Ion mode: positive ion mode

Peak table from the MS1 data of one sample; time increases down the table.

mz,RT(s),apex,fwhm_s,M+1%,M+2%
493.454,907,6.0e1,4,-,-
562.541,907,5.2e1,5,-,-
469.453,907,4.5e1,5,-,-
117.964,907,3.6e1,36,-,-
730.564,907,3.2e1,5,-,-
522.501,907,9.6e1,5,-,-
549.518,907,4.3e1,5,-,-
760.590,907,3.6e1,9,-,-
526.540,907,3.4e1,4,-,-
224.992,907,3.3e1,15,-,-
440.364,908,1.1e2,9,-,-
282.281,908,7.8e1,8,-,-
530.466,908,7.5e1,7,-,-
459.348,908,5.1e1,4,-,-
547.504,908,4.1e1,14,-,-
514.448,908,4.1e1,4,-,-
158.969,908,3.6e1,4,-,-
437.384,908,3.3e1,4,-,-
407.342,908,3.2e1,5,-,-
186.986,908,1.1e2,3,-,-
456.452,908,5.7e1,7,-,-
380.327,908,5.3e1,3,-,-
436.386,908,4.8e1,11,-,-
604.582,908,4.5e1,5,-,-
453.790,908,4.3e1,9,-,-
616.468,908,4.1e1,7,-,-
412.381,908,3.3e1,3,-,-
512.424,909,7.0e1,12,-,-
366.328,909,6.2e1,9,-,-
650.648,909,4.1e1,7,-,-
477.420,909,4.0e1,7,-,-
591.581,909,4.0e1,5,-,-
480.462,909,1.1e2,4,-,-
243.888,909,1.1e2,60,-,-
492.464,909,9.8e1,6,-,-
476.422,909,6.7e1,14,-,-
450.409,909,5.4e1,24,-,-
462.402,909,4.9e1,10,-,-
602.561,909,4.4e1,5,-,-
447.368,909,4.3e1,8,-,-
804.622,909,4.1e1,3,-,-
176.958,909,3.3e1,12,-,-
415.302,909,3.1e1,5,-,-
556.464,910,7.8e1,8,-,-
482.402,910,7.1e1,5,-,-
145.959,910,6.8e1,16,-,-
241.888,910,6.5e1,24,-,-
379.306,910,5.6e1,4,-,-
620.620,910,4.8e1,7,-,-
138.984,910,3.8e1,4,-,-
154.993,910,3.8e1,9,-,-
747.592,910,3.4e1,8,-,-
474.415,910,3.2e1,7,-,-
541.554,910,3.1e1,7,-,-
617.460,910,3.0e1,5,-,-
490.438,910,7.5e1,3,-,-
702.548,910,7.5e1,39,-,-
530.478,910,7.3e1,4,-,-
529.435,910,6.8e1,11,-,-
519.472,910,6.0e1,23,-,-
517.443,910,5.3e1,5,-,-
448.397,910,4.8e1,4,-,-
513.420,910,4.7e1,5,-,-
479.442,910,4.7e1,3,-,-
453.418,910,4.6e1,8,-,-
411.370,910,4.4e1,4,-,-
684.624,910,3.7e1,3,-,-
542.438,911,7.2e1,4,-,-
606.609,911,5.7e1,4,-,-
149.954,911,4.9e1,18,-,-
540.451,912,6.9e1,4,-,-
538.537,912,6.9e1,9,-,-
562.534,912,6.8e1,5,-,-
523.509,912,5.8e1,3,-,-
313.909,912,5.2e1,24,-,-
457.360,912,4.2e1,4,-,-
455.451,912,3.8e1,4,-,-
686.541,912,3.7e1,15,-,-
442.445,912,3.7e1,3,-,-
313.255,912,3.3e1,3,-,-
834.621,912,3.3e1,8,-,-
660.652,912,3.3e1,5,-,-
270.287,912,3.0e1,7,-,-
422.373,912,7.0e1,11,-,-
401.293,912,6.2e1,7,-,-
149.958,912,5.9e1,8,-,-
368.320,912,3.5e1,7,-,-
336.299,912,3.3e1,4,-,-
498.401,913,7.3e1,13,-,-
475.404,913,6.1e1,11,-,-
634.633,913,5.9e1,11,-,-
557.469,913,5.3e1,7,-,-
610.625,913,4.7e1,6,-,-
286.907,913,4.6e1,5,-,-
111.280,913,4.4e1,28,-,-
503.434,913,4.3e1,5,-,-
461.391,913,3.6e1,8,-,-
111.327,913,3.4e1,21,-,-
434.376,913,3.3e1,2,-,-
165.993,913,6.8e1,40,-,-
494.810,913,5.2e1,15,-,-
491.440,913,5.0e1,4,-,-
760.580,913,4.3e1,5,-,-
539.541,913,4.0e1,13,-,-
663.474,913,3.5e1,14,-,-
485.491,913,3.2e1,4,-,-
354.938,913,3.0e1,6,-,-
572.448,914,8.0e1,4,-,-
445.332,914,6.0e1,5,-,-
101.012,914,5.5e1,37,-,-
622.634,914,4.8e1,4,-,-
462.407,914,4.8e1,5,-,-
443.344,914,4.3e1,19,-,-
660.515,914,4.1e1,3,-,-
435.376,914,3.3e1,4,-,-
377.331,914,3.0e1,5,-,-
492.459,914,1.2e2,38,-,-
466.435,914,1.1e2,11,-,-
100.014,914,9.1e1,30,-,-
115.968,914,8.5e1,32,-,-
476.420,914,6.2e1,4,-,-
477.427,914,4.8e1,8,-,-
114.018,914,3.8e1,38,-,-
151.956,914,3.1e1,8,-,-
619.605,914,3.0e1,8,-,-
690.680,914,3.0e1,5,-,-
112.520,915,1.2e2,49,-,-
142.993,915,8.4e1,25,-,-
512.516,915,6.6e1,3,-,-
245.886,915,6.6e1,15,-,-
241.889,915,6.0e1,19,-,-
485.388,915,5.8e1,21,-,-
101.510,915,5.6e1,37,-,-
632.610,915,5.1e1,6,-,-
479.446,915,5.0e1,5,-,-
463.407,915,4.5e1,15,-,-
659.522,915,4.2e1,5,-,-
616.585,915,4.0e1,6,-,-
137.968,915,3.4e1,26,-,-
457.344,915,3.4e1,4,-,-
662.663,915,3.3e1,6,-,-
393.319,915,3.3e1,6,-,-
172.987,915,3.2e1,8,-,-
571.478,915,7.8e1,11,-,-
606.599,915,7.0e1,18,-,-
519.470,915,5.7e1,4,-,-
616.467,915,5.5e1,2,-,-
426.407,915,3.8e1,7,-,-
703.546,915,3.7e1,5,-,-
282.225,915,3.4e1,5,-,-
410.352,916,8.4e1,6,-,-
470.473,916,7.6e1,23,-,-
507.471,916,7.5e1,9,-,-
493.463,916,6.4e1,7,-,-
535.503,916,6.4e1,12,-,-
453.785,916,6.3e1,11,-,-
440.424,916,5.5e1,5,-,-
158.966,916,4.9e1,5,-,-
565.541,916,4.2e1,5,-,-
357.265,916,4.2e1,4,-,-
302.906,916,3.7e1,7,-,-
300.899,916,3.7e1,9,-,-
500.520,916,3.2e1,8,-,-
576.544,916,8.2e1,7,-,-
509.493,916,6.3e1,5,-,-
485.396,916,5.9e1,4,-,-
499.406,916,4.5e1,4,-,-
435.366,916,3.7e1,5,-,-
381.210,916,3.2e1,6,-,-
510.506,917,1.1e2,7,-,-
478.438,917,7.6e1,4,-,-
464.424,917,7.0e1,6,-,-
511.508,917,6.7e1,3,-,-
156.995,917,4.3e1,33,-,-
500.415,917,3.7e1,3,-,-
499.517,917,3.2e1,7,-,-
542.455,917,9.0e1,11,-,-
584.494,917,7.6e1,6,-,-
602.573,917,6.2e1,9,-,-
453.421,917,4.7e1,5,-,-
596.612,917,4.3e1,6,-,-
593.580,917,3.8e1,4,-,-
167.987,917,3.4e1,13,-,-
282.913,917,3.2e1,6,-,-
529.444,918,7.2e1,4,-,-
533.487,918,6.7e1,15,-,-
615.510,918,6.7e1,8,-,-
507.480,918,6.7e1,4,-,-
502.433,918,5.3e1,7,-,-
462.406,918,4.9e1,15,-,-
582.594,918,4.4e1,3,-,-
433.357,918,3.5e1,5,-,-
256.918,918,3.3e1,7,-,-
420.352,918,3.1e1,7,-,-
550.529,918,9.3e1,5,-,-
504.455,918,9.2e1,5,-,-
284.913,918,9.0e1,24,-,-
481.458,918,7.6e1,10,-,-
608.604,918,6.9e1,5,-,-
588.556,918,6.4e1,7,-,-
